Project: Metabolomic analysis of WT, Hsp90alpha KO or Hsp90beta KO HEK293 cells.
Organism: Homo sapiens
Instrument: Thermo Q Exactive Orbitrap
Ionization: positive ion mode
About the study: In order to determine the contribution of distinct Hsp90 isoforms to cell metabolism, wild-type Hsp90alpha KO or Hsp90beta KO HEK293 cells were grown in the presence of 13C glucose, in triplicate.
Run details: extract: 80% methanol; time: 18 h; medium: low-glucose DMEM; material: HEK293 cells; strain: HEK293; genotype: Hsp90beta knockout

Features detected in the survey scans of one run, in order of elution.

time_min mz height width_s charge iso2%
10.56 171.095 5.1e4 24 - -
10.56 80.948 3.8e4 8 - -
10.56 351.535 3.0e4 10 - -
10.56 225.072 2.8e4 7 - -
10.58 130.061 2.8e5 7 - -
10.58 324.149 2.7e5 17 - -
10.58 76.042 2.5e5 13 - -
10.58 272.171 2.3e5 14 - -
10.58 363.187 2.3e5 11 - -
10.58 214.091 2.0e5 20 - -
10.58 163.071 1.5e5 17 - -
10.58 738.114 1.4e5 13 2 -
10.58 542.067 1.2e5 18 - -
10.58 748.604 1.1e5 14 - -
10.58 210.088 9.9e4 16 - -
10.58 129.102 9.7e4 33 - -
10.58 147.089 9.0e4 8 - -
10.58 150.058 8.7e4 28 - -
10.58 288.118 8.3e4 17 - -
10.58 175.119 8.3e4 19 - -
10.58 246.079 8.2e4 8 - -
10.58 158.036 6.6e4 24 - -
10.58 139.050 6.5e4 26 - -
10.58 428.036 6.3e4 10 - -
10.58 135.055 5.1e4 18 - -
10.58 745.596 2.9e4 6 - -
10.60 130.046 2.4e5 12 - -
10.60 233.113 1.6e5 22 - -
10.60 800.120 1.2e5 8 - -
10.60 158.081 1.0e5 26 - -
10.60 350.120 8.5e4 18 - -
10.60 469.214 7.3e4 12 - -
10.60 317.154 7.1e4 20 - -
10.60 266.123 6.2e4 11 - -
10.60 260.089 6.0e4 13 - -
10.60 83.483 5.4e4 8 - -
10.60 915.147 5.2e4 8 - -
10.60 186.185 4.2e4 16 - -
10.60 166.027 2.8e4 7 - -
10.62 674.149 2.9e5 14 - -
10.62 385.113 9.9e4 11 - -
10.62 740.121 9.0e4 12 - -
10.62 368.156 8.3e4 12 - -
10.62 794.147 8.1e4 17 - -
10.62 74.347 7.7e4 10 - -
10.62 74.012 5.2e4 11 - -
10.64 73.788 2.5e5 14 - -
10.64 479.245 1.4e5 13 - -
10.64 245.113 1.2e5 19 - -
10.64 73.901 1.1e5 10 - -
10.64 749.105 7.3e4 11 - -
10.64 683.089 6.8e4 13 - -
10.64 220.118 6.7e4 16 - -
10.64 239.048 5.1e4 8 - -
10.64 127.050 4.5e4 14 - -
10.64 97.076 4.3e4 26 - -
10.66 687.100 2.6e5 18 1 -
10.66 335.070 2.6e5 13 - -
10.66 737.613 2.2e5 14 - -
10.66 672.141 2.1e5 13 1 -
10.66 314.145 1.6e5 20 - -
10.66 198.052 1.6e5 13 - -
10.66 677.614 1.6e5 13 2 -
10.66 691.114 1.5e5 18 - -
10.66 879.171 1.4e5 11 1 -
10.66 194.084 1.4e5 25 - -
10.66 239.139 1.3e5 26 - -
10.66 218.150 1.2e5 13 - -
10.66 195.088 1.1e5 31 - -
10.66 327.008 9.8e4 37 - -
10.66 96.044 9.7e4 31 - -
10.66 791.132 9.2e4 14 - -
10.66 260.055 7.8e4 11 - -
10.66 301.187 7.8e4 14 - -
10.66 334.568 7.5e4 8 - -
10.66 109.084 7.1e4 25 - -
10.66 149.071 7.0e4 14 - -
10.66 172.096 6.9e4 20 - -
10.66 143.081 6.3e4 20 - -
10.66 260.114 5.6e4 19 - -
10.66 901.153 5.4e4 6 - -
10.66 232.118 5.3e4 25 - -
10.66 152.082 4.9e4 18 - -
10.66 276.166 4.6e4 14 - -
10.66 144.138 4.3e4 28 - -
10.68 106.045 1.7e5 6 - -
10.68 200.068 1.2e5 13 - -
10.68 190.107 1.0e5 23 - -
10.68 272.143 1.0e5 12 - -
10.68 172.071 8.6e4 17 - -
10.68 227.102 8.0e4 16 - -
10.68 230.140 7.9e4 22 - -
10.68 110.060 6.9e4 16 - -
10.68 686.598 6.3e4 11 - -
10.68 431.118 5.8e4 7 - -
10.68 675.151 5.6e4 12 - -
10.68 697.088 5.5e4 10 - -
10.68 360.139 5.3e4 8 - -
10.68 156.102 5.0e4 14 - -
10.68 690.110 5.0e4 14 - -
10.68 208.064 4.4e4 8 - -
10.68 219.073 4.2e4 8 - -
10.68 314.238 4.1e4 12 - -
10.68 126.128 3.5e4 13 - -
10.70 231.097 3.2e5 24 - -
10.70 675.106 2.9e5 16 2 -
10.70 290.099 1.0e5 14 - -
10.70 138.055 8.9e4 20 - -
10.70 124.039 6.2e4 26 - -
10.70 260.027 5.9e4 12 - -
10.70 385.128 5.3e4 18 - -
10.70 168.066 5.0e4 10 - -
10.70 229.227 4.5e4 12 - -
10.70 223.074 3.6e4 18 - -
10.70 245.044 3.1e4 10 - -
10.72 307.059 2.1e5 18 - -
10.72 345.126 2.0e5 17 - -
10.72 244.165 1.8e5 23 - -
10.72 284.079 1.1e5 14 - -
10.72 404.056 1.1e5 12 - -
10.72 116.107 1.0e5 24 - -
10.72 359.192 9.9e4 10 - -
10.72 182.081 8.8e4 16 - -
10.72 142.123 7.8e4 23 - -
10.72 286.159 6.6e4 12 - -
10.72 128.107 6.4e4 24 - -
10.72 138.066 5.6e4 11 - -
10.72 412.101 5.0e4 7 - -
10.72 202.122 5.0e4 17 - -
10.72 112.050 4.6e4 14 - -
10.72 142.086 4.5e4 22 - -
10.72 117.102 4.2e4 16 - -
10.72 200.023 3.7e4 18 - -
10.72 81.053 3.4e4 14 - -
10.74 105.042 2.5e5 27 - -
10.74 171.113 2.3e5 31 - -
10.74 202.071 1.3e5 19 - -
10.74 144.065 1.1e5 18 - -
10.74 708.079 8.9e4 14 - -
10.74 128.032 7.1e4 11 - -
10.74 248.160 6.2e4 7 - -
10.74 167.081 5.9e4 17 - -
10.74 243.043 5.9e4 7 - -
10.74 211.012 5.4e4 8 - -
10.74 233.061 5.2e4 7 - -
10.74 146.165 4.8e4 12 - -
10.74 188.066 4.6e4 7 - -
10.74 118.122 4.3e4 11 - -
10.74 100.112 4.2e4 10 - -
10.74 174.160 3.9e4 12 - -
10.76 164.092 2.6e5 11 - -
10.76 389.177 1.9e5 10 - -
10.76 337.131 1.8e5 11 - -
10.76 290.065 1.7e5 10 1 -
10.76 342.073 1.5e5 7 - -
10.76 451.239 1.4e5 10 - -
10.76 365.105 9.6e4 10 - -
10.76 402.154 8.2e4 7 - -
10.76 354.081 8.1e4 6 - -
10.76 124.059 7.7e4 20 - -
10.76 195.003 6.8e4 12 - -
10.76 409.138 6.2e4 7 - -
10.76 211.092 5.9e4 6 - -
10.76 70.065 5.7e4 17 - -
10.76 126.066 5.5e4 14 - -
10.76 195.122 5.4e4 7 - -
10.76 213.142 5.3e4 6 - -
10.76 271.021 5.2e4 6 - -
10.76 181.081 4.6e4 12 - -
10.76 257.124 3.7e4 7 - -
10.76 324.085 3.3e4 6 - -
10.78 473.119 1.8e5 11 - -
10.78 252.107 1.8e5 11 - -
10.78 113.071 1.4e5 11 - -
10.78 329.041 1.4e5 13 - -
10.78 350.101 1.3e5 12 - -
10.78 240.117 1.3e5 10 - -
10.78 234.097 1.0e5 17 - -
10.78 200.103 8.4e4 7 - -
10.78 162.076 7.2e4 11 - -
10.78 219.097 7.0e4 7 - -
10.78 141.066 6.7e4 24 - -
10.78 338.104 6.0e4 8 - -
10.78 166.053 5.9e4 16 - -
10.78 274.088 5.5e4 7 - -
10.78 478.136 5.4e4 7 - -
10.78 232.101 5.0e4 13 - -
10.78 128.143 4.8e4 16 - -
10.78 204.123 3.6e4 8 - -
10.78 323.154 3.1e4 12 - -
10.80 347.084 1.8e5 6 - -
10.80 103.086 1.6e5 24 - -
10.80 272.079 1.5e5 18 - -
10.80 177.100 1.3e5 8 - -
10.80 214.059 1.0e5 4 - -
10.80 361.171 1.0e5 6 - -
10.80 91.049 7.8e4 10 - -
10.80 300.082 7.8e4 6 - -
10.80 133.097 6.6e4 5 - -
10.80 168.077 6.3e4 8 - -
